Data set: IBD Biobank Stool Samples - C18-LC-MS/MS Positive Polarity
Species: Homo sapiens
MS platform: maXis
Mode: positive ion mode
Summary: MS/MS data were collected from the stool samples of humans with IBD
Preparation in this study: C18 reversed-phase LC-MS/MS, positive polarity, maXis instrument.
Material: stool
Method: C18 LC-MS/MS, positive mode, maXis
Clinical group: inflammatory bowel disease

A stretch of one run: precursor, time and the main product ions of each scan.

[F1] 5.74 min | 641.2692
119.0829 = 0.155; 144.0252 = 0.175; 166.0342 = 0.839; 175.0400 = 0.538; 205.0617 = 0.130; 233.0697 = 1.000; 300.1037 = 0.291; 335.0552 = 0.176; 376.0929 = 0.110; 438.1780 = 0.120

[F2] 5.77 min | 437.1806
119.0829 = 0.052; 154.9987 = 0.053; 166.0335 = 0.061; 175.0371 = 0.093; 185.0064 = 0.109; 259.0894 = 0.086; 303.1095 = 0.158; 355.2007 = 0.058; 373.2164 = 0.054; 437.1802 = 1.000

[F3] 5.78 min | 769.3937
353.1982 = 0.073; 355.2050 = 0.668; 356.2083 = 0.303; 373.2143 = 1.000; 374.2187 = 0.224; 391.2245 = 0.218; 437.1777 = 0.092; 451.1936 = 0.220; 453.1551 = 0.106; 769.3971 = 0.304

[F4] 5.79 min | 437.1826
144.0228 = 0.064; 160.9816 = 0.048; 166.0347 = 0.146; 171.1161 = 0.055; 303.1125 = 0.319; 339.2351 = 0.072; 355.2068 = 0.058; 373.2146 = 0.058; 374.2157 = 0.079; 437.1821 = 1.000

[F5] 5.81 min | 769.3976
355.2046 = 0.753; 356.2114 = 0.198; 373.2144 = 1.000; 374.2167 = 0.213; 391.2256 = 0.155; 437.1827 = 0.260; 451.1978 = 0.129; 452.1940 = 0.101; 453.1503 = 0.101; 769.3969 = 0.383

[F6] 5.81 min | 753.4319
133.0848 = 0.023; 303.1121 = 0.024; 337.2247 = 0.084; 338.2303 = 0.026; 339.2404 = 0.383; 339.3272 = 0.023; 340.2439 = 0.107; 437.1813 = 1.000; 438.1850 = 0.250; 439.1866 = 0.060

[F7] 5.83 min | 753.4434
335.2216 = 0.026; 337.0952 = 0.039; 337.2292 = 0.079; 338.2370 = 0.036; 339.2457 = 0.293; 340.2480 = 0.081; 437.1882 = 1.000; 438.1919 = 0.376; 439.1964 = 0.069; 453.1612 = 0.029

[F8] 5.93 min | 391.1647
136.0839 = 0.110; 169.0597 = 0.105; 203.0719 = 0.105; 215.0618 = 0.103; 222.8680 = 0.105; 243.0854 = 0.170; 255.0653 = 0.102; 271.0644 = 0.100; 309.1500 = 0.107; 391.1650 = 1.000

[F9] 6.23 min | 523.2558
91.0561 = 0.122; 149.0948 = 0.182; 171.0030 = 0.132; 263.1554 = 0.168; 327.2219 = 0.212; 332.1340 = 0.132; 437.1952 = 0.146; 461.4122 = 0.129; 521.3304 = 0.133; 523.2552 = 1.000

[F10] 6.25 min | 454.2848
98.9833 = 0.228; 190.0525 = 0.179; 277.1641 = 0.193; 283.2728 = 0.171; 287.1606 = 0.138; 311.1887 = 0.167; 313.2663 = 1.000; 323.2823 = 0.132; 349.8246 = 0.140; 360.2441 = 0.142

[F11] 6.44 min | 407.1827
105.0684 = 0.073; 157.1005 = 0.071; 205.0825 = 0.077; 210.1290 = 0.076; 297.2097 = 0.075; 311.1899 = 0.107; 327.1622 = 0.108; 341.1378 = 0.084; 359.2437 = 0.121; 407.1831 = 1.000

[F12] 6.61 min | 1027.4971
140.0735 = 0.076; 412.0971 = 0.082; 595.3503 = 0.631; 596.3571 = 0.291; 610.2290 = 1.000; 610.3163 = 0.109; 611.2309 = 0.154; 612.2383 = 0.180; 736.2932 = 0.097; 832.3716 = 0.076

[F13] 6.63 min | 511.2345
168.1048 = 0.038; 260.1124 = 0.032; 299.1370 = 0.034; 377.0847 = 0.038; 395.2757 = 0.032; 438.2082 = 0.047; 451.2072 = 0.039; 452.2176 = 0.132; 453.2255 = 0.066; 511.2345 = 1.000

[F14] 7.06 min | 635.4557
319.1969 = 0.256; 322.2402 = 0.089; 335.1697 = 0.138; 337.2046 = 0.923; 338.2087 = 0.180; 353.1759 = 0.107; 355.2143 = 1.000; 356.2198 = 0.195; 357.2166 = 0.071; 365.2638 = 0.070

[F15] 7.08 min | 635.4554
319.1935 = 0.329; 320.1930 = 0.151; 335.1770 = 0.175; 337.2049 = 1.000; 338.2076 = 0.275; 343.2090 = 0.139; 353.2152 = 0.118; 354.1772 = 0.116; 355.2153 = 0.985; 356.2189 = 0.261

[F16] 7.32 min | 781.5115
302.1587 = 0.055; 335.1580 = 0.082; 371.0800 = 0.050; 378.0624 = 0.053; 450.1912 = 0.056; 463.2024 = 0.051; 526.6956 = 0.056; 666.6667 = 0.055; 756.2747 = 0.051; 781.5101 = 1.000

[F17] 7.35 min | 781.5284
125.0987 = 0.067; 133.0874 = 0.057; 351.2755 = 0.066; 500.1660 = 0.057; 535.5574 = 0.059; 593.3433 = 0.057; 593.6775 = 0.058; 611.1777 = 0.099; 668.3550 = 0.079; 781.5273 = 1.000

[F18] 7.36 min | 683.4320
129.0469 = 0.182; 133.0646 = 0.154; 163.1218 = 0.145; 301.1411 = 0.171; 307.0985 = 0.138; 331.9812 = 0.149; 357.1865 = 0.142; 406.2066 = 0.163; 434.1050 = 0.138; 683.4349 = 1.000

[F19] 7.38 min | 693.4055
133.0907 = 0.017; 296.1120 = 0.017; 301.1079 = 0.040; 302.1130 = 0.018; 335.1571 = 0.017; 337.1191 = 0.016; 353.1664 = 0.021; 419.1399 = 0.024; 654.9543 = 0.017; 693.4041 = 1.000

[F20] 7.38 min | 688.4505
133.0723 = 1.000; 134.0749 = 0.263; 177.0953 = 0.828; 221.1206 = 0.227; 371.1944 = 0.174; 459.2470 = 0.184; 503.2541 = 0.538; 685.3731 = 0.176; 686.3790 = 0.233; 688.4589 = 0.413

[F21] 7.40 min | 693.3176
133.0558 = 0.018; 148.9926 = 0.038; 150.0457 = 0.017; 296.9982 = 0.019; 301.0750 = 0.060; 335.1120 = 0.025; 353.1193 = 0.025; 355.1166 = 0.028; 420.0868 = 0.020; 693.3167 = 1.000

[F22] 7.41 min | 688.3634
133.0548 = 1.000; 134.0592 = 0.179; 175.0552 = 0.178; 177.0725 = 0.517; 319.1461 = 0.181; 351.0854 = 0.305; 375.1532 = 0.231; 503.1910 = 0.390; 504.1987 = 0.216; 505.2076 = 0.217

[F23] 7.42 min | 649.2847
319.1473 = 0.018; 321.1253 = 0.013; 351.0726 = 0.056; 353.0686 = 0.014; 367.0901 = 0.013; 369.0775 = 0.037; 449.0037 = 0.013; 453.2166 = 0.016; 531.5106 = 0.013; 649.2852 = 1.000

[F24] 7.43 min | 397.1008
105.0434 = 0.134; 107.0590 = 0.491; 119.0566 = 0.207; 133.0321 = 0.444; 135.0460 = 1.000; 143.0491 = 0.129; 145.0627 = 0.135; 161.0533 = 0.132; 199.0643 = 0.146; 207.0507 = 0.487

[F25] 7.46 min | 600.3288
133.0550 = 0.576; 163.1111 = 0.149; 177.0719 = 0.302; 283.1982 = 0.302; 301.0716 = 1.000; 302.0747 = 0.275; 319.1506 = 0.438; 320.1509 = 0.190; 323.1844 = 0.146; 415.1570 = 0.561

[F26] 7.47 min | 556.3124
133.0562 = 1.000; 175.0571 = 0.105; 177.0712 = 0.494; 222.0905 = 0.121; 283.1067 = 0.130; 301.0701 = 0.140; 327.1281 = 0.130; 371.1412 = 0.506; 372.1440 = 0.135; 553.1547 = 0.143

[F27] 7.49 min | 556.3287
133.0588 = 1.000; 134.0621 = 0.197; 177.0767 = 0.413; 221.0935 = 0.132; 239.1096 = 0.127; 290.1201 = 0.151; 327.1401 = 0.153; 337.1197 = 0.121; 371.1506 = 0.624; 553.1683 = 0.167

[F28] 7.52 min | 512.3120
133.0597 = 1.000; 134.0646 = 0.229; 169.1549 = 0.112; 177.0761 = 0.449; 195.0832 = 0.118; 221.0958 = 0.159; 283.1170 = 0.327; 327.1352 = 0.747; 339.1566 = 0.193; 375.1671 = 0.134

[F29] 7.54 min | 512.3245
133.0625 = 1.000; 177.0809 = 0.328; 178.0877 = 0.141; 195.0876 = 0.220; 239.1069 = 0.143; 283.1315 = 0.152; 321.1662 = 0.139; 327.1450 = 0.419; 339.1579 = 0.285; 357.1705 = 0.203

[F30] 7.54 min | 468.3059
133.0631 = 1.000; 177.0798 = 0.390; 195.0924 = 0.178; 221.0992 = 0.163; 239.1112 = 0.197; 283.1264 = 0.578; 321.1485 = 0.209; 353.1374 = 0.125; 357.1768 = 0.152; 451.2347 = 0.148
